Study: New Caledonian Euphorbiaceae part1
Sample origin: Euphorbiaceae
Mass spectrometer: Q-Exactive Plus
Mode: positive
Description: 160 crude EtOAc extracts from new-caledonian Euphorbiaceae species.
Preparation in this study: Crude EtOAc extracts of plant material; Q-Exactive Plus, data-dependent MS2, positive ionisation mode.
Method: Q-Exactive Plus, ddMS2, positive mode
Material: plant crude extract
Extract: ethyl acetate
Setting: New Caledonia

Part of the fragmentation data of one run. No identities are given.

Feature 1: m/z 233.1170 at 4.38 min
105.0700 2
111.0806 2
131.0854 5
145.1011 2
159.1167 14
163.1113 1
177.0909 2
187.1114 20
187.1473 2
188.1149 2
204.1509 2
205.1585 4
215.1061 10
233.1170 100

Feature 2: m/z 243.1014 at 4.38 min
83.0495 4
145.0646 2
169.1010 23
173.0595 38
174.0629 2
182.0725 8
187.0388 17
187.0750 26
197.0959 25
198.0990 2
201.0909 6
215.1063 3
225.0907 29
243.1013 100

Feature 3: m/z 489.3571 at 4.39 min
95.0858 100
107.0857 80
109.1014 80
119.0857 60
121.1013 83
123.1167 51
127.1115 62
133.1009 65
135.1166 84
147.1167 78
149.1322 49
187.1478 48
453.3364 85
471.3482 58

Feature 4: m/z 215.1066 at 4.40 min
105.0702 20
117.0700 19
119.0857 7
131.0856 57
144.0933 30
157.1011 9
158.1089 7
159.1168 77
160.1202 6
173.0596 5
186.1038 5
187.1114 100
188.1151 8
215.1065 15

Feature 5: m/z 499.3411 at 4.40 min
95.0860 27
107.0858 17
109.1015 23
121.1014 23
135.1165 16
147.1166 14
171.1167 17
173.1329 15
185.1327 24
191.1800 22
203.1792 13
231.1383 14
245.1536 17
499.3421 100

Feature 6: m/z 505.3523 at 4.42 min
63.9326 47
81.0704 36
95.0859 69
107.0858 52
109.1015 79
121.1014 52
123.1170 38
135.1170 42
147.1169 40
149.1325 43
187.1117 66
201.1274 100
219.1379 91
441.3367 36

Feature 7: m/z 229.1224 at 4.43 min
143.0853 4
145.0647 8
159.0804 5
168.0929 4
173.0596 30
173.0959 7
173.1327 8
183.1167 17
187.0752 11
199.1117 5
201.1273 26
211.1117 19
214.0982 4
229.1222 100

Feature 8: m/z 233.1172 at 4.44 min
95.0857 12
105.0701 34
107.0857 39
119.0856 23
131.0855 15
133.1011 28
145.1010 26
147.1166 53
159.1166 20
175.1116 21
177.0908 20
187.1115 18
187.1479 23
233.1169 100

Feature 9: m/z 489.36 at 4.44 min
63.9326 44
81.0704 35
95.0858 100
107.0856 67
109.1013 78
119.0855 36
121.1013 59
123.1168 42
127.1116 42
133.1011 44
135.1167 44
147.1167 41
161.1321 38
453.3355 37

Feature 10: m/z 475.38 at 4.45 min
81.0703 40
95.0858 79
107.0857 53
109.1013 93
119.0855 49
121.1012 100
123.1168 71
133.1011 57
135.1167 69
147.1166 67
149.1322 39
159.1167 42
161.1324 39
189.1637 44

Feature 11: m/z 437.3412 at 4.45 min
81.0703 52
95.0857 83
107.0857 59
109.1013 100
121.1012 82
133.1011 67
145.1010 55
157.1010 56
159.1167 62
171.1164 53
183.1167 60
185.1324 54
199.1481 53
255.1739 63

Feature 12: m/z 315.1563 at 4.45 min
81.0703 1
95.0859 4
105.0698 3
107.0855 5
109.1011 5
119.0856 3
121.1009 3
135.1166 2
147.1162 5
175.1114 10
175.1475 1
233.1535 18
255.1349 32
315.1560 100

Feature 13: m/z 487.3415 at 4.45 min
63.9013 53
95.0859 74
107.0856 60
109.1013 84
119.0856 54
121.1012 100
123.1168 48
127.1117 44
133.1010 59
135.0804 63
135.1167 56
147.1166 45
173.1322 48
189.1639 45

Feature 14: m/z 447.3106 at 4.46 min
95.0858 17
107.0858 12
109.1014 11
119.0857 9
121.1014 18
135.1169 15
147.1170 8
173.1319 8
177.0548 8
195.1378 8
215.1429 11
411.2891 13
429.2995 100
430.3036 16

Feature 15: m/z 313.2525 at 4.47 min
93.0702 36
95.0858 51
107.0857 79
109.1014 38
121.1012 70
123.0804 63
135.1167 100
137.0958 30
147.1168 32
149.1323 40
151.1115 45
165.1273 55
199.1480 37
295.2416 61

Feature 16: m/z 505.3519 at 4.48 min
63.9323 59
95.0859 96
107.0857 63
109.1014 100
119.0858 45
121.1014 90
123.1171 51
127.1119 53
133.1012 57
135.1168 67
147.1166 52
149.1327 39
201.1275 43
487.3421 46

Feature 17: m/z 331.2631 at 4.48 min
95.0859 40
107.0857 36
109.1013 31
119.0856 28
121.1013 34
123.0805 100
135.1168 52
173.1324 29
187.1481 35
191.1792 41
203.1790 32
280.2182 33
295.2419 73
313.2521 63

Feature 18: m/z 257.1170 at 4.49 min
63.9738 2
169.1010 8
170.1087 3
183.0802 5
184.0878 3
185.1323 3
197.0959 20
198.1037 29
201.1270 6
225.0908 100
226.0941 9
229.1220 18
242.0936 4
257.1169 38

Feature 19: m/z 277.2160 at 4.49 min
55.0185 39
67.0548 53
79.0546 40
81.0703 72
83.0859 39
93.0702 86
95.0858 62
107.0857 53
109.1013 38
111.0806 100
121.1012 48
133.1011 54
135.1167 40
277.2164 38

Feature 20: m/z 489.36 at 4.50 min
63.9283 38
81.0703 42
93.0704 38
95.0859 91
107.0859 65
109.1015 100
119.0858 43
121.1012 81
127.1117 38
133.1012 55
135.1169 55
145.1011 40
147.1166 47
161.1323 43

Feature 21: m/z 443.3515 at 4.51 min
95.0858 100
99.0807 53
107.0858 77
109.1014 68
119.0856 49
121.1012 80
127.0754 52
133.1011 61
135.0804 52
135.1167 90
147.1166 74
191.1791 62
203.1793 77
235.1688 57

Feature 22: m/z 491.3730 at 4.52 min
81.0705 33
95.0859 71
107.0859 38
109.1014 69
119.0857 32
121.1013 100
123.1169 62
135.0805 26
135.1169 36
149.0960 27
161.1328 35
181.1224 28
189.1641 27
217.1588 42

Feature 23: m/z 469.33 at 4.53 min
63.9014 72
71.0496 57
81.0703 64
95.0859 84
107.0859 70
109.1014 100
119.0856 62
121.1013 92
123.1168 44
127.1119 55
133.1011 50
135.1168 59
159.1164 46
451.3222 53

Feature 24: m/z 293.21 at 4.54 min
55.0549 8
67.0548 9
71.0861 16
81.0703 12
93.0701 9
95.0495 36
95.0859 15
99.0807 8
107.0858 8
149.0958 8
151.1116 100
163.1117 13
177.1272 9
293.2091 9

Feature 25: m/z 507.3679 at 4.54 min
81.0704 42
95.0858 82
105.0703 44
107.0859 70
109.1014 92
119.0857 50
121.1010 100
123.1169 52
127.1119 58
133.1009 49
135.1167 70
147.1167 47
161.1324 52
203.1792 37

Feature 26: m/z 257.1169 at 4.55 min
157.1011 3
169.1009 9
183.0803 6
184.0883 3
185.1323 3
197.0958 19
198.1037 29
199.1068 3
201.1271 7
225.0907 100
226.0938 9
229.1220 19
242.0937 4
257.1169 35

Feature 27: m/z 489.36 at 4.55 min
81.0703 28
95.0859 57
107.0858 53
109.1013 70
119.0856 34
121.1013 58
123.1169 45
127.1117 35
133.1011 29
135.1167 39
161.1324 27
189.1634 27
318.2191 31
489.3571 100

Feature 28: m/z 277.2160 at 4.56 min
67.0548 44
69.0704 38
79.0547 45
81.0703 65
83.0860 35
93.0702 100
95.0859 57
107.0858 67
111.0806 60
121.1012 55
133.1011 32
135.1168 50
149.1324 29
277.2165 35

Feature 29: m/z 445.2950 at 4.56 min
95.0859 55
107.0856 35
109.1013 80
119.0856 40
121.1013 100
133.1012 34
135.1167 44
147.1169 31
159.1165 28
161.0962 32
187.1481 30
249.1475 48
273.1843 46
427.2836 36

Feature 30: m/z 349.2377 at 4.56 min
95.0860 19
107.0860 18
109.1016 20
119.0858 20
121.1014 34
123.0443 70
133.1013 20
135.1170 30
145.1011 21
147.1169 19
199.1481 19
227.1432 25
331.2272 39
349.2374 100

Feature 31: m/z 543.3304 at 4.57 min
389.2301 100
390.2338 11
543.3298 48

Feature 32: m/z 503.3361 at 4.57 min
81.0704 45
93.0701 38
95.0859 79
107.0856 62
109.1013 85
119.0857 56
121.1013 100
123.1170 48
133.1008 50
135.1165 51
147.1168 52
159.1163 47
403.2843 49
503.3393 41

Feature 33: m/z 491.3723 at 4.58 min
81.0703 35
95.0858 100
107.0857 62
109.1014 78
121.1013 81
123.1169 78
133.1011 38
135.0802 35
135.1167 65
147.1168 39
159.1168 36
173.1319 34
201.1636 35
217.1588 61

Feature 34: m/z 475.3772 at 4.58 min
95.0858 79
107.0858 65
109.1013 85
119.0857 51
121.1013 100
123.1169 54
127.1119 37
133.1011 51
135.1167 70
147.1167 58
159.1170 35
161.1325 44
175.1481 36
189.1639 42

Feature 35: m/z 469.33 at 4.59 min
81.0705 45
95.0858 77
107.0860 58
109.1014 100
119.0857 52
121.1014 89
133.1012 66
135.1169 56
145.1011 42
147.1168 71
157.1013 47
159.1169 43
161.1320 41
185.1324 56

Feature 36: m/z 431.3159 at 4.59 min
95.0859 64
109.1015 33
121.1014 46
133.1012 32
135.1168 31
159.1169 31
173.1324 60
187.1480 34
199.1481 66
201.1636 34
239.1789 30
255.2106 65
395.2951 73
413.3055 100

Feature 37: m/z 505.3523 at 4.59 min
95.0861 93
107.0858 63
109.1014 100
119.0858 42
121.1013 67
123.1170 47
127.1117 41
133.1013 42
135.1169 60
147.1168 38
149.1322 50
161.1326 47
201.1272 51
219.1376 38

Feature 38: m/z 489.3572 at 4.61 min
63.9766 40
95.0858 93
107.0856 76
109.1014 81
119.0856 58
121.1013 100
133.1012 67
135.1167 88
145.1012 44
147.1167 50
149.1323 74
187.1480 54
189.1637 71
205.1586 41

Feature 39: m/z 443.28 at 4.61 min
81.0703 27
95.0858 70
107.0857 65
109.1013 56
119.0857 37
121.1012 70
123.1170 42
133.1013 33
135.1167 67
147.1168 31
159.1167 25
161.1328 28
187.1479 28
397.2735 100

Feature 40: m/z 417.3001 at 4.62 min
95.0859 71
107.0858 37
109.1014 51
111.0806 32
121.1013 100
123.1170 78
133.1012 32
135.0805 34
135.1168 47
149.0960 45
199.1481 30
217.1589 41
381.2789 28
399.2893 52

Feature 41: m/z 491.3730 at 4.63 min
63.9765 9
95.0859 10
109.1014 11
121.1013 12
135.1170 7
147.1166 7
149.1325 6
159.1165 6
203.1432 6
215.1430 10
233.1534 11
455.3524 11
473.3624 100
474.3660 19

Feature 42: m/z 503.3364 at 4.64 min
69.0705 20
95.0858 31
107.0858 25
109.1013 41
119.0858 22
121.1013 40
127.1117 20
133.1011 25
135.1169 21
371.2576 100
372.2625 20
467.3131 26
485.3288 23
503.3371 29

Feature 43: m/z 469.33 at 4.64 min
63.9713 72
81.0703 49
95.0860 100
107.0858 83
109.1015 87
119.0856 70
121.1013 99
123.1169 48
133.1014 73
135.1168 70
147.1167 80
159.1169 64
161.1326 50
185.1328 52

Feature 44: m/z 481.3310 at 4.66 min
95.0858 49
107.0857 35
109.1014 52
121.1013 39
133.1009 41
147.1167 37
159.1166 68
161.1323 65
173.1323 100
189.1636 40
201.1635 53
215.1793 73
375.3039 44
435.3257 51

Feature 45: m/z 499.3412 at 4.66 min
95.0858 43
109.1012 42
111.0806 88
121.1013 45
133.1010 37
147.1166 50
149.1323 44
159.1166 45
161.1324 73
173.1324 100
175.1481 35
187.1479 82
189.1636 46
499.3395 71

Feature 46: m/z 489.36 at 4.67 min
63.9816 63
95.0859 100
107.0857 81
109.1014 84
111.0805 47
119.0855 60
121.1013 87
123.1169 47
133.1014 62
135.1169 81
147.1170 50
149.1321 44
217.1584 45
471.3493 45

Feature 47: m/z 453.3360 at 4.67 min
81.0704 45
95.0860 77
107.0859 62
109.1015 100
119.0858 44
121.1014 75
133.1013 66
147.1169 74
159.1169 70
161.1327 60
173.1325 57
187.1482 59
189.1637 53
453.3391 42

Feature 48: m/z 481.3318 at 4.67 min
81.0704 37
95.0860 57
107.0859 37
109.1015 56
121.1014 45
133.1013 44
147.1170 41
159.1169 72
161.1326 68
173.1326 100
201.1639 41
215.1796 65
375.3051 37
435.3268 37

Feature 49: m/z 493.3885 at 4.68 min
95.0859 46
107.0858 36
109.1014 50
119.0858 34
121.1013 100
123.1169 51
133.1011 39
135.1169 46
147.1168 54
149.1325 27
161.1324 40
175.1481 42
189.1636 48
474.3663 37

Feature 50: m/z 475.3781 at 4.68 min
81.0704 32
95.0858 53
107.0858 39
109.1014 54
119.0857 40
121.1013 100
123.1169 62
133.1012 43
135.1169 34
147.1167 47
149.1324 32
161.1325 48
175.1482 56
189.1637 71

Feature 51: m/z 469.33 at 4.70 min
69.0703 29
81.0703 36
95.0860 65
107.0855 51
109.1013 66
119.0857 38
121.1013 68
123.1167 29
133.1012 48
135.1167 46
147.1168 45
161.1325 35
173.1326 37
301.1794 100

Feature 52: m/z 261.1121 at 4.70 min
159.1169 2
169.1011 4
181.1012 2
187.0380 2
187.1117 4
197.0960 4
205.0495 77
206.0527 6
215.1066 11
225.0909 4
243.1013 6
261.1119 100

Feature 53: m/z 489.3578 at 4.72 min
63.8888 88
95.0858 98
107.0857 60
109.1013 90
119.0856 43
121.1012 100
127.1116 44
133.1011 66
135.1166 62
147.1166 46
159.1167 43
187.1477 53
189.1634 49
471.3466 99

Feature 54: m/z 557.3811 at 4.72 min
63.8929 30
69.0702 3
81.0703 3
479.3499 38
480.3522 27
495.3161 2
497.2863 3
497.3598 100
498.3636 59
499.3642 6
513.3225 7
531.3334 3
541.3203 10
557.3746 8

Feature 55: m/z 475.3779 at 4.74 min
63.9370 55
95.0859 79
107.0859 59
109.1014 78
121.1014 100
123.1170 68
133.1012 56
135.1167 56
147.1170 62
161.1325 61
175.1482 55
189.1637 65
255.2109 86
475.3781 84

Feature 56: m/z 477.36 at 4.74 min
95.0859 75
107.0859 39
109.1013 68
119.0857 36
121.1014 61
123.1171 40
135.1167 41
147.1169 43
149.1325 35
161.1327 37
173.1327 39
187.1117 66
201.1274 100
219.1377 65

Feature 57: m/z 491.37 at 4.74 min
63.9316 41
95.0859 65
107.0858 49
109.1015 63
121.1013 98
123.1169 49
133.1013 47
135.1167 55
147.1167 51
149.1324 39
215.1430 51
233.1537 89
455.3514 79
473.3618 100

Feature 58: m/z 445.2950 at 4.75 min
95.0859 47
107.0858 39
109.1013 41
119.0856 46
121.1013 69
133.1012 53
135.1169 43
147.1166 38
159.1166 31
161.0960 40
161.1324 44
175.1481 64
187.1479 35
203.1430 100

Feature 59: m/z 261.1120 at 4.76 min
64.0137 5
159.1167 2
169.1013 4
181.1014 2
187.0384 2
187.1118 5
197.0955 4
205.0494 76
206.0526 6
215.1064 11
225.0909 3
243.1013 5
261.1118 100

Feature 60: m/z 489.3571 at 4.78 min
63.9720 61
95.0859 86
107.0857 85
109.1013 100
119.0855 53
121.1012 96
127.1118 60
133.1011 57
135.1166 70
147.1168 58
159.1166 54
161.1322 52
173.1326 54
471.3463 52
